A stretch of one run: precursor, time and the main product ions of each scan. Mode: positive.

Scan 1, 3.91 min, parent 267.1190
m/e = 249.1653 209.0571 193.0764 179.0795 197.0814 207.0895 231.2334 221.2272 123.0220 169.0359 121.1171 185.0518 235.2466 153.0425 167.0869 151.1679 139.0794 225.2347
Relative = 100 69 64 49 32 24 17 17 17 15 12 12 10 9 7 7 6 6

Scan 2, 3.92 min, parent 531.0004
m/e = 156.1377 226.9872 448.7815 268.9975 306.8511 186.9949 241.0022 164.9200 123.0412 471.3303 144.9847 181.0827 133.0852 285.1048 203.1018 104.9917 325.1618 255.1201
Relative = 100 99 50 35 32 26 17 14 11 11 11 10 10 9 8 8 8 7

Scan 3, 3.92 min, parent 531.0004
m/e = 472.9285 486.9706 448.9917 156.0709 376.3141 471.2902 367.1687 513.4644 457.2843 522.6685 269.1136 399.2941 325.1717 443.2516 311.1909 512.5403 313.2839 383.1964
Relative = 100 44 27 22 20 18 18 14 13 11 8 8 7 7 7 7 6 6

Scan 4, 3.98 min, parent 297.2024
m/e = 227.1214 279.1803 195.1101 196.0609 265.2479 179.2263 181.0960 237.2203 261.2332 165.1674 233.1890 239.0986 223.1448 251.2979 221.1871 280.0842 209.1822 183.1241
Relative = 100 27 18 12 6 6 5 4 4 3 3 3 3 2 2 2 2 2

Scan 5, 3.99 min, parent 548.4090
m/e = 171.1487 172.1522 173.1635 377.2617 376.2585 154.1222 306.8526
Relative = 100 67 19 14 6 1 1

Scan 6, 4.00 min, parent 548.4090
m/e = 171.1547 172.1266 173.1132 377.2798 376.2448 531.2353 154.1936 155.1384 548.4072 156.1571 378.3411 153.1051
Relative = 100 72 56 17 13 6 2 2 2 1 1 1

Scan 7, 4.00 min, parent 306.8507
m/e = 164.9198 150.1124 306.8500 249.1089 249.1812 222.1230 158.0975 223.1078 193.0825 219.1342 289.1383 132.1015 243.0359 191.0702 266.2008
Relative = 100 7 5 4 4 4 3 2 2 2 1 1 1 1 1

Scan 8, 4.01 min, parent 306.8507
m/e = 289.2535 247.2005 249.1740 150.1601 233.2357 288.3265 251.2153 261.2685 193.1885 160.1327 275.2390 271.1949 205.2248 237.1312 219.1129 191.1955 209.1805 278.2906
Relative = 100 52 40 30 21 19 18 14 13 11 9 8 8 8 7 7 7 6

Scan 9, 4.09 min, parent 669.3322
m/e = 652.2877 295.2141 340.0330 651.1543 277.3102 481.3964 649.0058 181.1814 633.1365 253.1988 565.9429
Relative = 100 65 28 15 5 3 2 1 1 1 1

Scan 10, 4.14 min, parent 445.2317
m/e = 429.0251 371.2705 427.1101 385.2741 313.1555 255.2663 437.3495 436.6748 328.9265 183.1042 311.2273 137.0908 253.1468 191.0818 415.3841 372.2549 269.1811 395.3547
Relative = 100 17 14 10 8 8 7 7 6 6 5 5 4 3 3 3 3 3

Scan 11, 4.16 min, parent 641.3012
m/e = 624.3538 267.2305 623.7308 340.0496 622.3508 633.3043 610.5258 632.3165 596.7620 451.6985 621.3697 582.1680 605.1299 264.2470 474.9184 456.3665 309.1931 553.6378
Relative = 100 70 37 29 9 5 4 4 3 2 2 2 2 2 2 1 1 1

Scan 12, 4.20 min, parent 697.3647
m/e = 323.4036 680.4315 679.7985 339.9575 678.6292 688.5394 672.7662 610.2733 639.7046 249.2905 207.2526 193.1722 665.2426 599.3208 584.7415 486.3824 151.1659 583.2974
Relative = 100 91 34 27 9 4 3 3 3 2 2 2 2 2 2 1 1 1

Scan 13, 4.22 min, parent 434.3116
m/e = 376.2679 416.2721 417.2389 322.8739 389.2964 321.0071 374.3472 388.3238 127.0898 141.1656 324.8161 350.2400 95.1098 389.9435 318.8505 320.3293 359.7808 334.2741
Relative = 100 42 41 36 21 15 14 10 10 9 8 7 7 7 7 7 6 6

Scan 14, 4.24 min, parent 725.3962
m/e = 351.3768 708.5523 707.8736 340.0797 706.5306 153.0769 694.2902 627.3118 716.9981 657.2769 627.9657 672.1567 666.6237 664.2704 680.6061 179.2031 681.4872
Relative = 100 34 28 17 3 3 2 2 2 2 1 1 1 1 1 1 1

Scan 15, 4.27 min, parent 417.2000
m/e = 400.2978 399.4503 319.0924 385.6783 361.2249 408.3309 400.9827 134.1776 249.0342 311.1180 216.0903 297.1107 387.2625 197.0413 254.2981 286.9703 285.0336 356.2948
Relative = 100 85 24 19 16 12 11 10 10 10 10 10 9 9 9 8 8 8

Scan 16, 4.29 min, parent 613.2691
m/e = 596.2842 239.2522 604.9161 595.1252 340.0764 514.9848 357.0645 592.2029 540.7221 530.1279 562.1674 593.9775 555.7331 561.5535 524.1621 580.1674 358.1524 569.4420
Relative = 100 30 26 21 15 10 8 6 5 5 4 3 3 3 3 3 2 2

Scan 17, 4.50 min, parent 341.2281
m/e = 271.1302 195.0685 341.2272 277.1758 309.1879 270.1918 323.2181 241.1581 165.1533
Relative = 100 42 11 10 5 3 2 2 1

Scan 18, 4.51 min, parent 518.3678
m/e = 143.0659 142.0972 501.2825 509.7822 387.1826 500.3523 483.3558 377.2925 171.1619
Relative = 100 12 11 6 3 2 1 1 1

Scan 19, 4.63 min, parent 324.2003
m/e = 306.2382 255.1510 307.1692 152.0813 211.2251 279.1971 140.1829 240.1678 289.1790 193.1575 249.2266 209.1572 251.2378 237.2776 265.1971 253.1588 264.2705 138.1584
Relative = 100 96 56 52 37 36 34 26 22 22 17 16 16 14 14 13 13 13

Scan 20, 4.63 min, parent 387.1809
m/e = 105.0693 255.1194 331.1291 183.0621 195.0986 313.1610 181.0828 171.1487 123.0411 119.0487 255.1565 197.0781 138.0646 175.0144 327.2128 137.0567 313.1967
Relative = 100 15 13 10 8 5 5 3 2 2 2 2 1 1 1 1 1

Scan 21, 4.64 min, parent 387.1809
m/e = 105.0704 281.0897 331.1171 255.1104 171.0949 313.1289 195.1713 127.0913 263.0749 183.0451 369.1837 265.1222 181.1634 327.2756 233.0002 137.0956 97.0110 253.1447
Relative = 100 47 47 35 22 20 17 17 16 12 11 9 8 7 6 6 5 5

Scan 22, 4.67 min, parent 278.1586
m/e = 222.1205 221.1157 169.8435 127.8253
Relative = 100 32 22 18

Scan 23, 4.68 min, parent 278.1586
m/e = 215.1804 260.1336 243.2321 261.2009 204.1892 181.2347 222.2055 221.1690 169.1874 101.1289 115.1313 125.0919 196.0434 174.1890 143.0864 178.1720 197.0582 137.1534
Relative = 100 49 24 23 21 13 12 7 7 5 5 4 4 3 3 3 3 3

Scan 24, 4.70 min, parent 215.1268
m/e = 97.0696 123.0487 197.1235 121.0874 181.0759 155.1187 99.1370 157.1099 187.1568 198.0544 138.1734 156.1871 137.1603 115.0489 139.0349 168.2096 101.1389 179.1543
Relative = 100 41 28 17 15 14 12 10 10 7 7 7 6 5 4 4 4 3

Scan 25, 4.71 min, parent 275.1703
m/e = 59.0571 258.1329 257.1227 219.0872 240.1406 153.1844 233.1512 247.2176 229.2759 217.1683 239.2349 218.2066 187.1908 205.2078 215.2512 149.0700 177.2251 191.2352
Relative = 100 78 64 64 18 14 12 11 10 10 8 6 5 5 5 5 5 5

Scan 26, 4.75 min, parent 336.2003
m/e = 318.2261 319.1846 123.0735 291.1260 115.1127 140.1521 252.1340 101.0119 301.2211 308.2404 155.0714 121.1169 141.1241 243.1388 215.1736 169.1305 97.0543 143.1060
Relative = 100 49 42 42 31 14 14 14 13 10 9 9 9 8 7 7 7 6

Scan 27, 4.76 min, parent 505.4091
m/e = 130.1390 376.2556 475.2281 476.1961 433.1672 488.2021 462.2022 445.1884 487.3409 446.1526 187.1313
Relative = 100 50 19 11 7 7 5 2 1 1 1

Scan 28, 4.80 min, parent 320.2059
m/e = 303.1710 285.1620 302.2307 185.1167 113.0457 227.0965 245.1177 127.1181 139.0592 123.1165 97.0522 235.0350 267.2158 275.1352 274.0268 157.0807 288.2089 169.1250
Relative = 100 47 41 25 23 13 12 11 10 9 9 8 6 6 5 5 5 4

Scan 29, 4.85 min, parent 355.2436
m/e = 241.1634 285.1298 195.1086 277.1979 165.0987 337.2518 309.3177 323.2422 209.1385 247.2296 279.2397 265.2604 338.3282 223.2430 281.2767 319.3636
Relative = 100 79 52 15 7 5 4 3 3 2 2 1 1 1 1 1

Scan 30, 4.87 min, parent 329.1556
m/e = 255.1234 197.0478 252.9904 137.0410 183.0486 311.1555 195.0520 250.9450 181.0567 122.9805 269.1566 239.1198 138.0138 312.2634 95.0609 165.1062 125.0362 237.1121
Relative = 100 36 34 34 32 24 22 18 17 16 13 10 7 5 4 4 4 3

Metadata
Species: Homo sapiens
Acquired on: LTQ Orbitrap Velos
Time: 12 h
Extract: MPLEx chloroform phase (lipids)
Method: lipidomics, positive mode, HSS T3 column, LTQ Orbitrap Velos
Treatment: icMERS-CoV infection
Material: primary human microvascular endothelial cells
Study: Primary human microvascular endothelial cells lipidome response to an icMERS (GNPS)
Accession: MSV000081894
